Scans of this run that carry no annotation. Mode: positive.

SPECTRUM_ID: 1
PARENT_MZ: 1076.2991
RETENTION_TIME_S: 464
Mass	Abund %
268.0015	3.0
281.0531	3.0
342.0080	5.0
355.0854	3.4
356.0723	10.3
357.0857	2.9
358.0652	4.3
371.1070	5.4
373.1018	11.1
375.0946	4.4
430.0759	2.8
432.0862	3.1
447.1132	2.9
447.1356	8.6
449.1181	7.7
1016.6568	11.6
1041.3138	2.9
1076.3130	100.0
END

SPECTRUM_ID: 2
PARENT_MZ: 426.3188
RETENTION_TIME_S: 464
Mass	Abund %
87.0454	2.6
101.0587	3.3
118.9223	0.7
162.9464	19.1
162.9702	1.3
222.0252	4.1
264.2529	2.2
264.2743	10.5
404.3248	3.5
409.2769	2.1
409.2889	2.1
409.4153	3.5
417.3149	15.5
426.3164	100.0
END

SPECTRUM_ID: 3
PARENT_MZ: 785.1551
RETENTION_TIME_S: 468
Mass	Abund %
184.0728	100.0
185.0753	6.2
264.2693	19.8
265.2669	3.2
478.3232	3.1
586.5865	3.4
587.5859	3.9
589.6329	3.4
602.5073	4.2
604.6054	14.0
605.6075	16.9
623.6296	3.5
760.5774	5.6
766.6101	4.9
766.6552	13.0
766.6815	6.5
767.6589	55.0
767.6965	10.7
END

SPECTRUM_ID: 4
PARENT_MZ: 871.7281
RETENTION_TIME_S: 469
Mass	Abund %
184.0729	13.2
688.5697	2.3
811.6603	7.2
812.5610	11.6
813.6822	100.0
871.7309	16.7
END

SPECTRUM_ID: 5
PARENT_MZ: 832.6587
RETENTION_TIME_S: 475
Mass	Abund %
184.0710	1.3
361.2721	4.2
472.3555	3.4
517.8602	0.6
535.3954	0.7
559.3871	1.2
612.6076	1.7
630.6129	2.2
649.5126	2.9
691.5978	1.7
773.4791	1.0
773.5145	2.1
792.5409	0.7
797.6272	0.8
803.1223	1.5
815.6431	0.9
829.9910	0.9
832.6528	100.0
END

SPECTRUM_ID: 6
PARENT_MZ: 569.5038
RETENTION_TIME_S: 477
Mass	Abund %
313.2649	13.2
313.2812	6.0
551.5023	100.0
569.4966	3.1
END

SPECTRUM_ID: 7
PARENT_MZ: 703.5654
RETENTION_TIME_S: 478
Mass	Abund %
135.1152	0.7
161.1322	1.0
175.1444	2.3
184.0725	12.6
215.1800	0.7
219.2144	1.1
257.2203	1.9
335.2226	2.4
367.3335	0.8
369.3518	18.4
370.9592	0.8
618.5389	1.5
685.5491	4.7
703.5652	100.0
END

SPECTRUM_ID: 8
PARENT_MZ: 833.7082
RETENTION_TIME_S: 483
Mass	Abund %
184.0724	15.7
185.0798	0.6
387.2982	0.6
650.5195	0.8
650.5464	0.7
650.5803	1.6
774.5005	1.2
774.5726	2.0
774.6039	0.6
804.1129	0.7
833.6993	100.0
END

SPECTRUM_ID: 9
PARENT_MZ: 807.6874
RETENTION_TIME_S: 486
Mass	Abund %
184.0722	2.3
624.5640	2.7
624.6268	5.4
748.4922	1.5
748.6124	18.2
804.9888	0.6
807.6856	100.0
END

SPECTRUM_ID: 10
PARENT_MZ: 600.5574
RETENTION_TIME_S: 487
Mass	Abund %
239.2327	2.3
264.2702	2.9
299.2589	3.3
313.2721	23.3
327.2855	21.7
341.3077	9.0
369.3495	3.6
383.3144	3.9
565.5146	100.0
583.5448	4.2
600.5640	48.2
END

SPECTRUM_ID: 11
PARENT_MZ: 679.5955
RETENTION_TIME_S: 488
Mass	Abund %
59.0637	41.8
135.1160	13.8
263.2344	19.3
311.2210	10.5
369.3537	28.6
379.2778	65.6
380.2882	53.0
381.3013	30.7
382.2982	56.1
383.3062	17.5
383.3265	11.6
384.3075	27.2
384.3265	13.6
602.5354	100.0
661.6314	25.5
662.5185	81.5
662.5665	29.5
677.4231	10.3
END

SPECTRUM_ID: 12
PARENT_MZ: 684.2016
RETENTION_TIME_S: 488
Mass	Abund %
147.0668	1.3
207.0306	2.9
221.0822	5.2
266.9959	2.3
267.0207	0.8
281.0483	3.6
281.0835	1.1
324.9821	3.2
339.0461	0.5
341.0178	19.2
355.0715	10.6
400.9990	1.6
415.0309	1.0
429.0875	25.6
445.1188	2.7
475.0016	1.6
682.0192	0.9
684.2003	100.0
END

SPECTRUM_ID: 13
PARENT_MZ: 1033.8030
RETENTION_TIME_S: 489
Mass	Abund %
413.2652	31.4
643.5268	100.0
1033.7920	58.5
END

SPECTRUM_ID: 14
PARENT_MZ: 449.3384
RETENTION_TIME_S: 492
Mass	Abund %
59.0648	100.0
407.2059	3.6
410.3308	21.7
419.3340	29.3
420.3245	42.9
428.8500	14.8
END

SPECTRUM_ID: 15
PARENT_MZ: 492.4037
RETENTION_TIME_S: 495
Mass	Abund %
101.1140	2.4
102.1278	100.0
107.0529	12.9
149.0194	6.8
149.0597	12.7
167.0615	2.1
167.0698	4.6
251.0396	7.9
251.0542	3.8
307.1034	12.3
307.1112	10.5
363.1706	46.2
383.0918	6.2
419.2285	33.2
419.3540	32.1
475.2878	47.5
475.3970	10.2
475.4197	23.5
END

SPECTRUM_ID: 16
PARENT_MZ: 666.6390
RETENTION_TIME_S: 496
Mass	Abund %
265.2586	3.0
282.2879	1.6
300.2985	4.3
311.2938	3.2
318.2919	2.1
318.3170	2.1
337.2756	11.8
364.2913	1.8
369.3387	12.0
629.5577	1.8
630.5656	2.3
631.5070	1.8
631.5660	56.7
648.6214	33.6
648.6714	4.7
649.5389	1.8
649.5605	2.4
666.6335	100.0
END

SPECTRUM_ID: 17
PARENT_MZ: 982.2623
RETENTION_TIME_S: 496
Mass	Abund %
207.0334	0.5
223.0575	0.5
266.9951	1.6
281.0504	4.2
297.0814	1.2
341.0170	4.1
355.0716	14.4
369.9272	0.8
371.1006	13.1
429.0865	6.7
445.1193	11.6
503.1091	0.8
519.1368	1.9
595.1112	0.5
922.6570	0.9
965.7329	0.7
982.2496	100.0
END

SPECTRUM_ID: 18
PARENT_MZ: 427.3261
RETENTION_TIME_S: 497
Mass	Abund %
101.0634	0.9
104.1032	1.2
118.9194	1.7
121.1043	0.9
136.9318	1.5
162.9463	14.4
184.0754	1.6
185.1162	4.0
205.1448	1.6
222.0197	3.8
264.2683	8.9
308.2088	0.9
368.3949	2.2
406.3349	2.5
410.2212	1.8
410.2977	1.0
418.3211	19.5
427.3268	100.0
END

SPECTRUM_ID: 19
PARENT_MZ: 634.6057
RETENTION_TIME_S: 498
Mass	Abund %
250.2519	7.9
262.2520	33.2
264.2673	4.5
280.2621	4.5
598.5914	7.4
616.6005	100.0
END

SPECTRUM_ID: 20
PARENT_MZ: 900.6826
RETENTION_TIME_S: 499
Mass	Abund %
86.0979	1.3
184.0732	2.6
198.0874	0.9
293.2100	0.8
573.4901	1.7
603.4592	2.8
629.4827	3.7
695.6298	0.7
717.6026	1.5
829.7112	3.1
837.6686	0.8
840.6917	1.6
841.6080	10.5
847.6804	0.7
882.7269	0.7
883.6979	0.7
897.7951	0.7
900.6808	100.0
END

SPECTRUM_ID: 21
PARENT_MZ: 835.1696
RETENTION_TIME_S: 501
Mass	Abund %
184.0740	1.0
361.2722	1.1
392.3878	0.7
614.6222	1.3
615.6236	2.0
632.6360	3.1
633.6414	3.6
652.5901	2.3
652.6193	1.0
694.6234	0.8
768.5565	0.7
776.5895	5.7
794.5704	0.9
805.6379	5.0
832.5137	1.3
833.0038	1.6
833.6565	0.7
835.1740	100.0
END

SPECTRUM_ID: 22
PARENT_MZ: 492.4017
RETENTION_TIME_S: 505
Mass	Abund %
60.0813	3.1
102.1283	100.0
149.0256	3.5
251.0461	4.1
307.1069	10.9
363.1707	21.0
391.2762	2.6
419.2317	17.2
419.3589	2.9
475.2911	16.7
475.3156	4.5
492.4071	49.5
END

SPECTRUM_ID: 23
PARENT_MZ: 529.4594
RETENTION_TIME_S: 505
Mass	Abund %
147.0431	10.0
165.0547	17.4
203.1069	6.5
219.1735	0.9
221.1171	19.2
235.1693	0.8
259.1695	23.3
277.1814	3.6
417.3421	0.7
473.3992	7.6
527.7880	0.7
529.4575	100.0
END

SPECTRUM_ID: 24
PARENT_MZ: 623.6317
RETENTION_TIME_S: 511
Mass	Abund %
236.2374	14.2
237.2414	8.7
254.2477	2.4
264.2690	3.5
265.2727	3.6
341.3020	2.1
575.5948	2.6
587.5956	8.6
605.6038	100.0
END

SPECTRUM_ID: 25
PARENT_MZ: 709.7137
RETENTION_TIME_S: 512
Mass	Abund %
88.1120	31.3
89.0865	1.3
233.0661	1.8
236.2315	2.1
282.2724	1.8
370.3550	4.7
594.5076	5.1
604.6001	29.1
622.6104	6.1
632.5565	3.5
673.6489	2.7
674.5815	1.8
692.5491	3.7
709.7158	100.0
END

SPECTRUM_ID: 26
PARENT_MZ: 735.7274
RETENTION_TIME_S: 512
Mass	Abund %
88.1131	27.2
184.0723	5.8
262.2534	3.0
264.2655	2.2
282.2832	2.3
283.2776	0.9
339.2878	5.0
612.6182	3.3
618.6104	2.7
618.6577	1.3
630.6232	17.3
630.6583	1.7
636.6135	1.7
636.6401	1.7
648.6310	9.0
718.5136	1.2
718.5371	4.1
735.7302	100.0
END

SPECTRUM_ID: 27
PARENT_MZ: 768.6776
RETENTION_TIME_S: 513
Mass	Abund %
88.1130	22.4
147.1154	0.6
184.0707	6.1
184.0830	1.8
282.3007	1.6
309.3137	0.5
310.3079	22.1
310.3351	2.7
341.3196	1.1
361.2710	11.2
369.3683	1.2
495.3885	0.7
576.4986	1.1
604.4529	1.1
627.5434	5.4
709.5014	1.2
766.1877	1.3
768.6837	100.0
END

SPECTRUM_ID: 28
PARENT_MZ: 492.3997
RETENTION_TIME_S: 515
Mass	Abund %
60.0838	4.4
102.1287	100.0
107.0498	2.0
149.0177	2.4
251.0434	6.1
307.1073	13.8
363.1729	27.0
391.2784	2.9
419.2425	13.0
475.2911	33.6
475.3148	2.1
475.4318	2.1
475.4696	4.2
492.4064	22.5
END

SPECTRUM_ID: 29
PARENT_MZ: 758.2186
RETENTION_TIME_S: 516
Mass	Abund %
147.0654	1.7
184.0730	7.9
207.0313	1.5
221.0836	3.4
266.9985	0.8
281.0506	16.6
295.1021	0.9
326.9656	1.5
341.0177	7.2
355.0696	5.0
369.1255	0.6
415.0351	5.0
429.0894	8.7
503.1040	14.7
741.1721	0.6
755.8028	0.7
758.2203	100.0
END

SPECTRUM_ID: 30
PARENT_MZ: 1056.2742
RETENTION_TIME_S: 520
Mass	Abund %
223.0641	0.5
266.9996	1.0
281.0513	2.8
297.0814	0.6
341.0166	3.6
355.0691	11.3
371.0995	13.8
415.0342	0.6
429.0861	5.8
445.1221	8.8
503.1034	1.5
519.1349	2.2
1056.2704	100.0
END

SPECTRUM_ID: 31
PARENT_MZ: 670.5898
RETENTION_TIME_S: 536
Mass	Abund %
161.1305	10.8
229.1958	10.3
301.2133	10.2
302.2082	11.0
341.3008	14.8
369.3504	98.5
370.3548	100.0
397.3319	30.8
411.3467	19.5
425.3602	26.3
453.3902	17.2
453.4206	7.7
481.4325	25.9
509.4511	16.8
537.4723	9.2
565.5345	8.6
633.5897	11.4
635.5967	75.8
END

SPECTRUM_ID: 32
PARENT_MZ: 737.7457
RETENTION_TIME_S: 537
Mass	Abund %
88.1131	22.8
178.9994	1.0
264.2693	2.8
282.2840	1.8
431.2818	1.1
579.5303	2.3
614.5743	2.4
614.6453	2.0
632.6375	14.6
650.6474	8.7
684.5609	2.8
702.5728	6.1
702.6092	1.9
720.4769	0.9
720.5143	1.1
720.5748	1.6
720.5868	1.4
737.7481	100.0
END

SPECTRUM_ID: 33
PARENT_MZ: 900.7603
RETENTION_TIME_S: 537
Mass	Abund %
184.0726	7.8
549.4850	18.7
551.5359	3.9
562.4870	5.9
573.4898	5.9
575.5104	8.9
585.4930	10.0
597.4900	8.1
601.4268	4.0
601.5141	8.1
717.5986	9.9
771.6129	6.9
841.6051	60.2
847.7260	4.8
865.7280	100.0
882.7067	9.2
883.6743	7.3
883.7200	26.1
END

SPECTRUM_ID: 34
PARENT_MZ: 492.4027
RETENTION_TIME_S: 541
Mass	Abund %
60.0855	2.6
102.1287	100.0
251.0397	2.7
307.1096	6.5
363.1695	15.4
419.2289	10.0
475.3005	17.8
492.4055	52.9
END

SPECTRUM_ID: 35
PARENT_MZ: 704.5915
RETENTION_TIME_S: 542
Mass	Abund %
147.1135	2.7
161.1317	2.9
175.1463	2.6
184.0746	7.4
243.2290	2.3
257.2226	2.0
301.2111	4.0
367.3411	5.3
369.3493	100.0
669.5639	34.9
686.6094	2.3
686.6479	2.3
702.3297	2.7
704.5827	86.1
END

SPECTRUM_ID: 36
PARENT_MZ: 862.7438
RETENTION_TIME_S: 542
Mass	Abund %
261.2214	6.0
545.4505	4.4
549.4816	19.4
551.5060	3.5
563.4631	5.5
571.4722	15.6
573.4727	5.5
575.5035	7.3
577.5002	3.5
589.4885	6.0
590.4985	3.2
599.4946	3.7
809.6815	3.8
809.7053	7.3
827.7076	100.0
845.7086	4.6
845.7415	4.6
862.7425	86.2
END

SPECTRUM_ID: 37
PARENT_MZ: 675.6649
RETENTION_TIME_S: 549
Mass	Abund %
360.3519	21.4
640.6274	100.0
658.6368	2.1
675.6633	11.1
END

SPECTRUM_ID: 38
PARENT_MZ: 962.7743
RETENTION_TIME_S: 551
Mass	Abund %
267.2139	0.8
285.2223	1.0
309.2217	1.5
339.2919	1.5
599.5032	3.5
601.5186	16.7
623.5033	2.2
625.5206	5.5
627.5322	0.8
627.5466	0.9
645.4781	2.4
679.4937	0.8
909.7242	0.9
927.7432	35.9
944.7553	0.7
945.7509	1.9
962.7617	100.0
END

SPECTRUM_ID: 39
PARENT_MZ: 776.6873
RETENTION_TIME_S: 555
Mass	Abund %
88.1125	17.2
360.3480	1.9
503.3625	0.6
503.3889	1.1
549.4776	1.0
577.5154	3.1
577.5569	0.9
640.6246	13.8
675.6358	0.9
675.6686	1.5
716.5359	0.5
716.5812	0.5
759.6138	1.7
759.6876	0.9
774.2432	0.7
776.6867	100.0
END

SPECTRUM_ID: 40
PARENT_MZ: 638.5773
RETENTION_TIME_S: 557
Mass	Abund %
268.3124	15.8
269.2910	15.4
269.3074	24.7
270.3079	15.9
283.2705	6.5
369.3946	40.8
370.3919	14.9
603.3831	9.5
603.5364	45.1
603.6050	33.2
620.6506	100.0
620.6853	26.5
620.6953	9.6
621.3126	14.4
621.3436	21.7
621.6156	33.7
621.6451	24.1
636.6576	4.9
END

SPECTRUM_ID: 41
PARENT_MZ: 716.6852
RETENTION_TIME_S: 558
Mass	Abund %
59.0573	21.8
59.0635	53.0
59.0676	14.5
88.1161	26.6
165.0904	60.8
459.3540	40.6
575.5013	45.4
609.2427	46.7
627.2401	35.5
698.7171	100.0
END

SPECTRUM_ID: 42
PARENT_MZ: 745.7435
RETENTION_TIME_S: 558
Mass	Abund %
88.1144	13.7
184.0689	5.2
184.0845	14.1
223.0447	5.2
261.2251	9.3
319.2398	2.8
369.3604	3.0
517.4285	7.0
687.5289	6.1
687.5663	100.0
745.7438	29.4
END

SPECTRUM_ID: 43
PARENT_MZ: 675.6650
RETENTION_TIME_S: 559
Mass	Abund %
360.3513	14.5
640.6272	100.0
658.6360	2.2
675.6633	12.6
END

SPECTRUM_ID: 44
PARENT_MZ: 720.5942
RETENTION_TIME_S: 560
Mass	Abund %
135.1152	2.0
147.1182	4.2
161.1299	2.7
175.1499	2.5
184.0701	6.1
189.1666	2.5
243.2050	2.1
369.3506	61.5
383.3649	6.9
421.3600	4.3
579.5331	46.5
685.5805	2.6
685.6019	4.5
685.6296	1.9
685.6655	6.4
703.5496	10.8
703.6434	2.4
720.5850	100.0
END

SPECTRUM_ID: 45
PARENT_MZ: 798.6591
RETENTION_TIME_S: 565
Mass	Abund %
149.0233	1.3
161.1318	2.4
184.0705	2.0
279.1570	1.2
339.2806	1.2
391.2822	8.2
501.3961	5.8
511.3600	1.9
525.3850	4.3
525.4045	4.1
527.4026	1.3
575.5008	21.1
577.5206	4.5
713.5912	2.9
765.5294	1.3
780.5637	2.4
781.7224	1.5
798.6536	100.0
END

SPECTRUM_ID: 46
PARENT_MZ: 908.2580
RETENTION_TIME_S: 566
Mass	Abund %
184.0740	1.5
221.0800	1.7
281.0492	1.8
341.0226	2.5
342.0280	1.5
355.0683	6.0
356.0733	3.9
357.0584	3.0
429.0850	5.0
430.0851	6.1
431.0853	4.5
491.0608	2.4
597.4928	9.7
599.5072	5.6
621.4687	2.0
891.6931	2.6
891.7147	3.4
908.2588	100.0
END

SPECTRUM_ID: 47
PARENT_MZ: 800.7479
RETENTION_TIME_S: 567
Mass	Abund %
184.0762	10.5
264.2687	14.9
479.4065	5.2
501.3811	4.1
502.4917	18.6
505.4303	4.3
520.4827	4.9
527.4002	5.7
575.5144	5.1
578.5201	4.6
599.4985	10.7
718.5950	29.9
718.6266	8.3
782.5554	5.3
782.7367	100.0
783.6738	6.0
793.6411	5.3
800.7465	36.9
END

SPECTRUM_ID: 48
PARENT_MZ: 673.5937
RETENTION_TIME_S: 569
Mass	Abund %
93.0718	1.7
121.1018	2.0
135.1156	3.1
147.1193	2.2
149.1326	2.2
161.1280	3.4
229.1896	2.0
287.2701	3.0
305.2292	4.3
305.2491	9.7
305.2748	2.3
367.3323	2.6
367.3498	1.7
367.3768	1.7
369.3529	75.3
369.3874	1.7
399.3247	3.6
673.5936	100.0
END

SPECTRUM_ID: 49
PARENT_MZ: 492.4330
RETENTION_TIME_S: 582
Mass	Abund %
60.0831	2.4
102.1286	100.0
307.1008	2.3
307.1137	2.5
363.1696	8.7
391.2872	2.3
419.2251	4.2
419.2481	4.4
475.3004	14.1
END

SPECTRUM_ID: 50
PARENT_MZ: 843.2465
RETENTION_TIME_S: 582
Mass	Abund %
543.4374	7.2
545.4560	93.3
546.4579	100.0
547.4697	43.3
548.4764	42.7
571.4650	16.6
572.4778	25.6
573.4951	8.3
574.4844	6.9
597.4872	20.4
598.4897	25.7
599.5004	39.0
600.5043	60.0
602.5253	6.1
808.7130	5.4
825.6968	12.7
826.6934	93.0
843.2433	8.8
END

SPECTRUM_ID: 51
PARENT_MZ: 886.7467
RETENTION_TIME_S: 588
Mass	Abund %
88.1125	1.0
313.2708	1.4
573.4798	1.2
575.5007	39.1
577.5154	38.6
587.4594	1.2
599.4964	2.7
601.5240	1.4
603.5344	0.9
613.4761	3.6
851.7087	1.5
869.7208	16.1
886.7426	100.0
END

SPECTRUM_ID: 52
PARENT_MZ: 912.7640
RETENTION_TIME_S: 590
Mass	Abund %
88.1140	2.9
339.2870	1.4
573.4859	1.9
575.5038	2.1
577.5149	3.8
597.4827	1.3
599.4901	3.0
601.5147	48.9
603.5302	32.1
613.4729	2.7
615.4940	1.2
625.5111	3.6
895.7292	17.2
912.7627	100.0
END

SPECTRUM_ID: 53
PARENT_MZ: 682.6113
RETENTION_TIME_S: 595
Mass	Abund %
135.1178	2.3
147.1165	2.9
159.1158	3.8
189.1595	3.6
201.1689	2.0
243.2097	2.7
245.2248	3.2
257.2272	2.9
259.2396	2.1
273.2655	2.9
279.2375	3.3
367.3337	47.3
369.3506	90.1
385.3446	26.5
647.5741	5.1
665.4882	3.3
665.5859	9.8
682.6072	100.0
END

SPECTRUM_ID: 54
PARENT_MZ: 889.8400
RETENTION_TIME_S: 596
Mass	Abund %
88.1138	16.0
575.5042	9.8
576.5048	20.0
577.5156	50.2
578.5203	100.0
590.4820	2.6
601.5132	3.3
602.5206	11.0
603.5303	3.3
604.5336	6.1
616.4972	4.6
872.7324	32.3
END

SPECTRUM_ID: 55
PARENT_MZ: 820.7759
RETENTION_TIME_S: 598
Mass	Abund %
520.4426	17.6
521.4525	80.1
522.4578	37.2
523.4684	75.6
524.4741	56.0
525.4781	52.1
546.4595	50.9
547.4659	100.0
548.4731	16.4
549.4825	57.1
551.4953	11.8
574.4888	39.0
575.4968	97.8
576.5076	17.0
577.5119	32.0
603.5274	33.4
785.6912	12.1
803.6984	44.3
END

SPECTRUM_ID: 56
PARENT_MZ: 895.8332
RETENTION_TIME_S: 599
Mass	Abund %
285.2223	6.7
313.2734	8.2
337.2735	7.4
573.4877	34.5
574.4901	57.3
575.5030	56.1
576.5060	100.0
596.4729	8.5
597.4868	15.6
598.4893	30.8
599.5037	6.7
600.5067	15.1
621.4869	16.9
622.4908	39.6
624.5072	15.4
860.7211	6.3
878.7293	62.3
892.8982	6.7
END

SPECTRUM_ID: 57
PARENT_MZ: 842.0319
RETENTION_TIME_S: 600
Mass	Abund %
88.1158	100.0
824.5605	43.7
END

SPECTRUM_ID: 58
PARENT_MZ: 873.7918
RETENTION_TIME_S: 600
Mass	Abund %
263.2330	3.2
572.4759	6.5
573.4806	24.1
574.4886	59.6
575.4934	89.2
576.4981	89.9
577.5092	30.3
578.5134	25.3
598.4905	10.2
599.4965	26.3
600.5002	47.1
601.5078	56.4
602.5128	53.5
603.5258	5.5
604.5303	4.7
838.7188	9.7
856.7354	100.0
870.9682	4.6
END

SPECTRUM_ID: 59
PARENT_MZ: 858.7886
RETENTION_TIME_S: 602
Mass	Abund %
263.2365	2.4
559.4703	15.1
561.4868	100.0
563.5011	12.1
573.4845	25.6
575.5032	4.2
585.4827	4.0
587.5011	26.8
599.5019	53.4
601.5152	8.3
823.7176	3.7
841.7247	33.9
END

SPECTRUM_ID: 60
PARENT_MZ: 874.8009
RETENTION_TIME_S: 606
Mass	Abund %
263.2367	2.5
552.4992	2.9
573.4828	8.0
574.4907	27.4
575.4965	57.6
576.5052	90.3
577.5089	100.0
578.5168	8.8
579.5222	10.1
599.5023	12.9
600.5036	47.7
601.5081	65.3
602.5179	24.2
603.5233	31.6
839.7277	5.0
857.7468	67.9
871.9757	3.4
END

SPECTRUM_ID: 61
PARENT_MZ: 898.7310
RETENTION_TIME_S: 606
Mass	Abund %
261.2197	4.0
339.2871	3.8
575.4977	8.9
576.5045	14.8
577.5060	14.6
597.4822	10.6
598.4866	31.1
599.4963	77.4
600.5039	49.1
601.5111	100.0
602.5190	39.5
603.5220	48.7
624.5012	8.7
625.5055	11.6
627.5262	4.4
863.7358	11.4
881.7475	93.0
895.8983	6.0
END

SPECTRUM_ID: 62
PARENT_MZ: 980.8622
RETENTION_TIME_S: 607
Mass	Abund %
60.0865	0.5
100.1150	0.9
102.1295	11.2
291.2401	1.3
355.0629	0.9
599.5520	0.9
655.5014	0.6
963.7162	9.1
963.7576	2.5
980.8486	100.0
END

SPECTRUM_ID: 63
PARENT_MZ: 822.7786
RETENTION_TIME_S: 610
Mass	Abund %
521.4525	11.2
522.4568	24.5
523.4678	60.2
524.4749	57.6
525.4771	59.3
547.4720	16.8
548.4750	61.9
549.4793	100.0
550.4904	19.4
551.4941	27.0
575.4987	11.0
576.5035	46.6
577.5109	73.4
578.5215	9.6
579.5263	13.0
604.5344	6.7
605.5394	11.8
805.7177	6.8
END

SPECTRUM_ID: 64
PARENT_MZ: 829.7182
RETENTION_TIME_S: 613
Mass	Abund %
184.0745	0.9
243.2195	0.8
261.2205	4.0
313.2732	1.8
499.4480	1.5
509.4634	0.6
523.4676	1.1
547.4756	0.8
549.4739	1.0
551.4987	11.9
573.4872	20.1
575.4944	1.1
591.5131	0.6
601.5147	2.2
811.7093	10.6
811.7557	1.3
827.0460	1.2
829.7226	100.0
END

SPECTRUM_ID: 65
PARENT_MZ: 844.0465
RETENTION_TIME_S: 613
Mass	Abund %
563.4845	17.6
601.5072	18.2
601.5195	100.0
825.8063	21.3
827.6956	85.3
END

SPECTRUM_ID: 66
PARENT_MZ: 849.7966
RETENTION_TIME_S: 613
Mass	Abund %
548.4728	5.5
549.4850	52.4
550.4896	84.2
551.4955	30.0
552.4996	38.0
553.5076	14.2
554.5085	10.2
574.4835	18.7
575.4982	66.5
576.5028	100.0
577.5080	31.1
578.5188	48.0
579.5279	3.2
602.5181	3.2
603.5278	13.1
604.5336	27.2
832.7420	19.5
847.0469	3.5
END

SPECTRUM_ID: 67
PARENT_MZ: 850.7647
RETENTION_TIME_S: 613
Mass	Abund %
549.4839	4.2
550.4875	13.8
551.4892	16.3
552.5031	5.0
553.5046	4.3
554.5131	2.1
555.5090	0.9
574.4839	1.5
575.4995	4.5
576.5003	16.0
577.5043	18.1
578.5203	6.8
579.5248	7.1
604.5309	3.2
605.5396	4.2
833.7449	3.8
848.0394	0.8
850.7711	100.0
END

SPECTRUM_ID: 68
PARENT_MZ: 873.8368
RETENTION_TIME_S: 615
Mass	Abund %
261.2210	11.0
263.2364	6.3
313.2735	7.5
339.2885	6.0
573.4855	41.7
574.4886	65.3
575.5002	70.8
576.5031	97.0
577.5161	48.8
578.5192	73.1
599.5004	67.0
600.5038	100.0
601.5175	16.2
602.5187	34.7
604.5355	5.9
838.7333	20.4
856.7433	98.8
870.9819	9.7
END

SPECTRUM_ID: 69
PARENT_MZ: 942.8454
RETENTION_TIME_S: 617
Mass	Abund %
88.1138	17.4
631.5620	0.9
925.7861	0.7
939.8521	0.6
942.8448	100.0
END

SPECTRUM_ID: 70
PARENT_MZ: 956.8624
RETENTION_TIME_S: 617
Mass	Abund %
88.1130	4.2
100.1132	0.9
102.1286	12.9
939.7658	1.0
956.8555	100.0
END

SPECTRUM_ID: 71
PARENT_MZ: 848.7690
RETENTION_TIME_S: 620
Mass	Abund %
239.2363	4.7
263.2364	2.8
265.2519	7.0
313.2729	4.6
339.2883	3.3
547.4692	4.6
549.4825	100.0
550.4677	2.8
551.0198	5.7
551.3736	3.1
551.4994	39.5
575.4978	98.4
577.5127	76.0
603.5291	60.2
813.7281	2.9
831.7386	22.2
846.0602	6.9
848.7627	66.7
END

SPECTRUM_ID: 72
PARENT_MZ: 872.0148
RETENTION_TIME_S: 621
Mass	Abund %
261.2191	8.3
269.2208	8.4
287.2411	11.6
313.2712	15.9
550.4831	12.1
551.5032	100.0
573.4995	23.6
575.5067	14.4
576.5203	14.4
598.4830	14.7
599.5063	65.7
600.4991	17.8
601.5161	16.8
603.5516	9.5
614.6169	8.5
855.7233	15.0
855.7602	13.8
855.7789	17.5
END

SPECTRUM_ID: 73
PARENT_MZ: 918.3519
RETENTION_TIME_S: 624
Mass	Abund %
611.9306	2.0
612.8837	20.8
613.8894	100.0
614.8966	22.2
915.4119	2.5
918.3477	92.1
END

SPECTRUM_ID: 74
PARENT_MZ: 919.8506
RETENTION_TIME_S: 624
Mass	Abund %
88.1134	7.6
612.8839	3.3
613.8892	49.9
614.8940	100.0
615.8972	36.3
919.8502	54.1
END

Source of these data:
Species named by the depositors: Homo sapiens
Title: Metabolomics Workbench ST000708 - GNPS - Metabolic effects of weight reduction of very low energy diet vs dietary counseling
Keywords: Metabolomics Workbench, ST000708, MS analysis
